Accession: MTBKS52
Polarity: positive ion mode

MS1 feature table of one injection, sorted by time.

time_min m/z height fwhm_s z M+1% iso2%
17.01 697.653 3.3e1 3 - - -
17.01 240.233 1.7e1 4 - - -
17.01 570.610 6.1e0 5 - - -
17.01 376.325 2.9e1 3 - - -
17.01 485.344 9.1e0 3 - - -
17.02 391.285 2.7e1 4 - - -
17.02 377.336 1.3e1 4 - - -
17.03 496.492 1.5e1 5 - - -
17.04 538.542 1.9e1 4 - - -
17.04 546.497 1.6e1 3 - - -
17.04 621.598 1.5e1 4 - - -
17.05 590.562 3.1e1 6 - - -
17.05 487.362 2.6e1 6 - - -
17.05 581.590 1.6e1 5 - - -
17.05 583.593 1.4e1 6 - - -
17.05 110.018 8.1e0 7 - - -
17.06 524.505 2.2e1 4 - - -
17.06 149.932 1.4e1 5 - - -
17.06 170.097 1.2e1 4 - - -
17.06 622.628 2.8e1 3 - - -
17.06 632.612 2.6e1 7 - - -
17.06 562.538 2.3e1 6 1 57 -
17.06 111.018 2.1e1 7 - - -
17.06 158.968 1.7e1 4 - - -
17.06 229.155 1.3e1 3 - - -
17.06 690.690 1.1e1 7 - - -
17.06 527.542 9.1e0 5 - - -
17.06 528.453 8.3e0 6 - - -
17.07 536.522 2.3e1 4 - - -
17.07 630.587 2.2e1 6 - - -
17.07 158.965 2.1e1 4 - - -
17.07 430.912 1.1e1 4 - - -
17.07 543.481 9.1e0 4 - - -
17.08 146.984 3.7e1 18 - - -
17.08 660.644 2.0e1 4 - - -
17.08 534.511 1.7e1 5 - - -
17.08 610.606 1.7e1 4 - - -
17.08 315.184 8.1e0 5 - - -
17.09 608.600 3.9e1 3 - - -
17.09 182.190 3.3e1 2 - - -
17.09 139.990 1.0e1 5 - - -
17.09 715.192 7.1e0 3 - - -
17.10 634.628 3.7e1 6 - - -
17.10 580.585 3.7e1 4 - - -
17.10 660.633 2.9e1 8 - - -
17.10 226.954 2.6e1 7 - - -
17.10 393.302 1.6e1 8 - - -
17.10 575.538 1.3e1 4 - - -
17.10 643.603 1.2e1 5 - - -
17.10 518.461 1.1e1 9 - - -
17.11 592.586 3.2e1 9 - - -
17.11 136.021 1.1e1 7 - - -
17.11 556.454 9.8e0 5 - - -
17.12 552.542 3.8e1 3 - - -
17.12 646.624 2.9e1 10 - - -
17.12 568.576 2.9e1 6 - - -
17.12 392.302 1.5e1 3 - - -
17.12 588.547 2.2e1 7 - - -
17.12 538.544 2.1e1 3 - - -
17.12 666.689 1.5e1 5 - - -
17.13 608.610 3.5e1 4 - - -
17.13 359.236 1.8e1 4 - - -
17.13 400.308 1.0e1 6 - - -
17.14 709.511 3.8e1 4 - - -
17.14 636.638 3.7e1 12 - - -
17.14 487.358 3.2e1 5 - - -
17.14 536.512 2.9e1 7 - - -
17.14 648.647 2.9e1 9 - - -
17.14 102.093 2.1e1 4 - - -
17.14 565.542 1.8e1 4 - - -
17.14 555.558 1.3e1 8 - - -
17.14 470.478 8.1e0 2 - - -
17.15 606.588 3.8e1 4 - - -
17.15 635.626 1.9e1 12 - - -
17.15 680.673 1.3e1 6 - - -
17.16 628.573 1.8e1 3 - - -
17.16 331.214 1.6e1 8 - - -
17.17 747.539 1.9e1 6 - - -
17.17 676.673 1.9e1 6 - - -
17.17 421.328 1.4e1 6 - - -
17.17 632.601 3.3e1 6 - - -
17.17 546.505 1.6e1 11 - - -
17.18 594.600 3.7e1 7 - - -
17.18 265.961 3.1e1 8 - - -
17.18 124.087 1.1e1 6 - - -
17.19 146.980 4.1e1 9 - - -
17.19 616.584 2.8e1 10 - - -
17.19 650.666 2.4e1 3 - - -
17.19 141.962 2.3e1 5 - - -
17.19 591.579 2.2e1 5 - - -
17.19 589.527 1.7e1 4 - - -
17.19 494.474 1.6e1 8 - - -
17.19 508.490 1.5e1 6 - - -
17.20 526.527 2.7e1 5 - - -
17.20 674.656 1.9e1 4 - - -
17.20 678.684 1.3e1 8 - - -
17.20 653.681 9.7e0 5 - - -
17.21 566.560 3.3e1 4 - - -
17.21 714.253 2.4e1 5 - - -
17.21 575.416 2.2e1 7 - - -
17.21 637.655 1.7e1 5 - - -
17.22 604.575 2.8e1 6 - - -
17.22 506.466 1.4e1 5 - - -
17.22 525.509 1.3e1 3 - - -
17.22 707.476 1.0e1 3 - - -
17.22 478.423 8.1e0 6 - - -
17.23 582.597 3.2e1 6 - - -
17.23 552.557 3.2e1 5 - - -
17.23 713.223 2.4e1 5 - - -
17.23 129.990 2.4e1 14 - - -
17.23 602.560 2.2e1 4 - - -
17.23 408.354 1.5e1 6 - - -
17.23 617.583 1.1e1 5 - - -
17.23 413.268 3.9e1 4 - - -
17.23 580.586 3.4e1 3 - - -
17.23 600.540 2.2e1 3 - - -
17.23 522.499 1.8e1 6 - - -
17.23 111.018 1.5e1 8 - - -
17.23 597.628 1.5e1 3 - - -
17.23 615.503 1.4e1 4 - - -
17.23 611.610 1.0e1 5 - - -
17.24 712.242 3.4e1 4 - - -
17.24 618.587 3.1e1 9 - - -
17.24 658.623 2.4e1 7 - - -
17.24 1004.220 1.4e1 4 - - -
17.24 500.505 9.1e0 3 - - -
17.24 187.117 4.1e0 4 - - -
17.25 588.548 2.3e1 3 1 44 -
17.25 621.605 2.0e1 5 - - -
17.25 678.676 1.7e1 6 - - -
17.25 705.139 1.5e1 5 - - -
17.25 170.100 1.5e1 4 - - -
17.25 378.338 1.2e1 5 - - -
17.25 668.634 9.1e0 5 - - -
17.25 362.927 8.1e0 4 - - -
17.26 355.282 3.8e1 10 - - -
17.26 608.607 3.4e1 5 - - -
17.26 524.515 2.0e1 5 - - -
17.26 670.634 1.1e1 4 - - -
17.26 171.150 7.3e0 5 - - -
17.27 594.587 4.1e1 4 - - -
17.27 592.577 3.8e1 17 - - -
17.27 526.426 2.2e1 3 - - -
17.27 1003.237 1.9e1 4 - - -
17.27 553.559 1.7e1 8 - - -
17.27 621.438 1.5e1 5 - - -
17.27 401.934 1.1e1 5 - - -
17.27 274.164 1.0e1 5 - - -
17.28 580.578 3.6e1 15 - - -
17.28 182.192 3.6e1 15 - - -
17.28 634.623 2.8e1 3 - - -
17.28 575.424 2.5e1 4 - - -
17.28 630.604 2.2e1 9 - - -
17.28 619.431 2.0e1 6 - - -
17.28 556.565 1.7e1 6 - - -
17.28 406.335 1.7e1 5 - - -
17.28 1005.224 1.7e1 4 - - -
17.28 250.178 1.4e1 8 - - -
17.28 659.625 1.3e1 4 - - -
17.28 613.543 7.4e0 5 - - -
17.29 441.286 2.4e1 3 - - -
17.29 141.957 2.2e1 6 - - -
17.29 664.650 2.1e1 4 - - -
17.29 421.333 1.3e1 5 - - -
17.29 105.956 1.3e1 3 - - -
17.29 385.288 1.0e1 3 - - -
17.30 273.167 4.1e1 5 - - -
17.30 560.506 2.1e1 7 - - -
17.30 672.651 1.9e1 8 - - -
17.31 510.503 1.4e1 3 - - -
17.31 147.935 1.2e1 5 - - -
17.32 590.570 3.3e1 9 - - -
17.32 595.604 1.5e1 4 - - -
17.32 149.026 1.1e1 4 - - -
17.33 226.954 3.5e1 2 - - -
17.33 538.534 2.8e1 6 - - -
17.33 632.614 2.7e1 5 - - -
17.33 670.619 1.2e1 5 - - -
17.33 236.965 1.2e1 8 - - -
17.33 708.506 1.1e1 4 - - -
17.33 573.509 8.1e0 3 - - -
17.33 136.035 5.1e0 4 - - -
17.34 413.277 3.3e1 7 - - -
17.34 568.583 3.1e1 5 - - -
17.34 596.615 2.7e1 4 - - -
17.34 112.089 2.1e1 5 - - -
17.34 679.703 1.2e1 5 - - -
17.34 631.591 1.1e1 5 - - -
17.34 670.590 8.2e0 5 - - -
17.34 490.429 5.3e0 3 - - -
17.34 608.599 4.1e1 8 - - -
17.34 265.970 3.9e1 5 - - -
17.34 660.644 3.0e1 4 - - -
17.34 531.397 2.9e1 6 - - -
17.34 616.576 2.3e1 3 - - -
17.34 662.663 2.1e1 6 - - -
17.34 593.580 2.0e1 7 - - -
17.34 607.602 1.9e1 6 - - -
17.34 111.023 1.2e1 3 - - -
17.34 173.083 1.1e1 2 - - -
